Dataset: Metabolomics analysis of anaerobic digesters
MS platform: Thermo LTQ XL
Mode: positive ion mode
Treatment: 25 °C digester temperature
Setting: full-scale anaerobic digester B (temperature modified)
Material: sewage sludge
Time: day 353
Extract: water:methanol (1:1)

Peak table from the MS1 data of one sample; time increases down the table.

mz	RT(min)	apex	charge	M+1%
358.367	18.05	1.2e4	-	-
124.095	18.05	1.1e4	-	-
131.162	18.05	9.5e3	-	-
302.305	18.05	8.6e3	-	-
455.347	18.08	1.4e4	-	-
261.130	18.09	7.8e3	-	-
398.002	18.09	7.3e3	-	-
194.689	18.11	7.3e3	-	-
217.050	18.12	1.6e4	-	-
83.060	18.12	1.2e4	-	-
117.113	18.12	1.2e4	-	-
288.117	18.12	9.2e3	-	-
141.005	18.12	9.2e3	-	-
81.987	18.14	3.7e4	-	-
316.001	18.15	1.5e4	-	-
77.071	18.15	1.5e4	-	-
286.107	18.15	1.5e4	-	-
98.975	18.15	1.2e4	-	-
225.003	18.15	1.0e4	-	-
79.990	18.15	9.2e3	-	-
158.984	18.18	1.5e4	-	-
87.091	18.18	1.2e4	-	-
155.154	18.18	1.0e4	-	-
66.149	18.18	9.4e3	-	-
101.071	18.19	5.9e4	-	-
207.159	18.19	1.3e4	-	-
391.284	18.19	1.2e4	-	-
420.280	18.19	9.3e3	-	-
163.132	18.19	8.2e3	-	-
198.950	18.21	1.2e4	-	-
480.280	18.21	1.1e4	-	-
256.952	18.21	9.8e3	-	-
207.993	18.21	8.1e3	-	-
165.107	18.22	1.7e4	-	-
184.045	18.22	1.1e4	-	-
149.117	18.22	7.8e3	-	-
158.153	18.24	1.0e4	-	-
274.274	18.24	8.1e3	-	-
98.975	18.25	1.8e4	-	-
286.107	18.25	1.6e4	-	-
166.966	18.25	1.3e4	-	-
81.044	18.25	7.9e3	-	-
181.028	18.27	3.1e5	-	-
286.121	18.27	1.4e4	-	-
131.162	18.27	1.1e4	-	-
167.110	18.27	1.0e4	-	-
140.001	18.28	3.6e5	-	-
384.081	18.28	2.5e4	-	-
104.992	18.28	1.5e4	-	-
158.985	18.30	1.5e4	-	-
302.305	18.30	1.1e4	-	-
200.042	18.30	9.2e3	-	-
286.119	18.31	3.1e4	-	-
200.026	18.31	2.6e4	-	-
87.091	18.31	1.2e4	-	-
261.131	18.31	8.0e3	-	-
212.086	18.31	7.4e3	-	-
181.028	18.34	3.6e5	-	-
463.302	18.34	2.7e4	-	-
325.072	18.34	1.9e4	-	-
213.934	18.34	1.0e4	-	-
227.001	18.34	1.0e4	-	-
219.037	18.34	8.4e3	-	-
406.202	18.34	7.8e3	-	-
358.368	18.34	7.1e3	-	-
105.042	18.36	1.5e4	-	-
139.968	18.36	8.8e3	-	-
101.071	18.37	4.5e4	-	-
181.978	18.37	1.4e4	-	-
151.096	18.37	1.4e4	-	-
193.142	18.39	1.1e4	-	-
241.528	18.39	8.1e3	-	-
98.975	18.40	1.7e4	-	-
326.066	18.40	1.6e4	-	-
286.105	18.40	1.6e4	-	-
82.970	18.40	1.2e4	-	-
139.991	18.40	9.1e3	-	-
207.159	18.40	7.8e3	-	-
449.216	18.42	8.2e3	-	-
88.075	18.43	1.1e5	-	-
200.018	18.43	1.2e4	-	-
96.921	18.43	1.2e4	-	-
220.021	18.43	9.4e3	-	-
139.990	18.43	8.6e3	-	-
114.091	18.46	1.4e4	-	-
60.045	18.46	1.4e4	-	-
81.044	18.46	7.2e3	-	-
164.105	18.48	4.5e4	-	-
164.103	18.48	2.0e4	-	-
164.123	18.48	9.9e3	-	-
289.112	18.49	9.1e3	-	-
146.094	18.52	2.0e4	-	-
309.098	18.52	8.6e3	-	-
165.109	18.54	2.7e5	-	-
326.067	18.54	1.5e4	-	-
199.001	18.54	1.3e4	-	-
193.143	18.54	1.3e4	-	-
164.140	18.54	1.0e4	-	-
464.305	18.54	8.5e3	-	-
200.019	18.55	1.5e4	-	-
